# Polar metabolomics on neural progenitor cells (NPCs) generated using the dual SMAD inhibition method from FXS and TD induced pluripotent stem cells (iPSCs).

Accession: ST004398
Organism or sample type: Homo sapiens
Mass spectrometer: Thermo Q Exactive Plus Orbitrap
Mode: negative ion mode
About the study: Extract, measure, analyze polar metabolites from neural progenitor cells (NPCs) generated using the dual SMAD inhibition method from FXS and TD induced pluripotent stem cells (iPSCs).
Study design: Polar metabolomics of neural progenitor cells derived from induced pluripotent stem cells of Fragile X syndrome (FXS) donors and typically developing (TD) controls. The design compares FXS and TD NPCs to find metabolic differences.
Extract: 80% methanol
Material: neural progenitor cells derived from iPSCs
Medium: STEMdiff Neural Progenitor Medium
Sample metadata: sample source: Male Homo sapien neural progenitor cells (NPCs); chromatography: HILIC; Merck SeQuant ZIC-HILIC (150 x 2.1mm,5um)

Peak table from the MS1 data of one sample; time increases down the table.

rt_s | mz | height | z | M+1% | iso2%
25 | 103.029 | 1.6e5 | - | - | -
25 | 186.066 | 1.5e5 | - | - | -
25 | 130.086 | 1.3e5 | - | - | -
27 | 160.087 | 1.8e5 | - | - | -
27 | 195.067 | 1.7e5 | - | - | -
29 | 170.996 | 1.5e5 | - | - | -
32 | 125.054 | 1.4e5 | - | - | -
32 | 169.061 | 1.3e5 | - | - | -
34 | 94.003 | 1.1e6 | - | - | -
34 | 117.019 | 7.7e5 | - | - | -
34 | 109.003 | 4.4e5 | - | - | -
34 | 118.003 | 3.7e5 | - | - | -
34 | 132.029 | 2.6e5 | - | - | -
34 | 101.982 | 1.8e5 | - | - | -
34 | 156.040 | 1.7e5 | - | - | -
34 | 96.976 | 1.7e5 | - | - | -
34 | 108.027 | 1.5e5 | - | - | -
34 | 102.018 | 1.5e5 | - | - | -
34 | 131.009 | 1.5e5 | - | - | -
34 | 167.045 | 1.3e5 | - | - | -
34 | 192.052 | 1.3e5 | - | - | -
39 | 134.046 | 2.6e5 | - | - | -
39 | 165.066 | 1.3e5 | - | - | -
41 | 172.957 | 1.8e5 | - | - | -
42 | 103.039 | 1.4e5 | - | - | -
47 | 91.039 | 1.5e5 | - | - | -
49 | 200.093 | 1.1e6 | - | - | -
49 | 200.057 | 9.0e5 | - | - | -
49 | 155.035 | 7.8e5 | - | - | -
49 | 205.072 | 7.5e5 | - | - | -
49 | 182.046 | 5.9e5 | - | - | -
49 | 232.084 | 5.3e5 | - | - | -
49 | 172.051 | 5.3e5 | - | - | -
49 | 201.089 | 5.2e5 | - | - | -
49 | 170.046 | 4.6e5 | - | - | -
49 | 213.078 | 4.4e5 | - | - | -
49 | 217.073 | 4.4e5 | - | - | -
49 | 230.068 | 4.3e5 | - | - | -
49 | 174.041 | 4.1e5 | - | - | -
49 | 149.082 | 3.9e5 | - | - | -
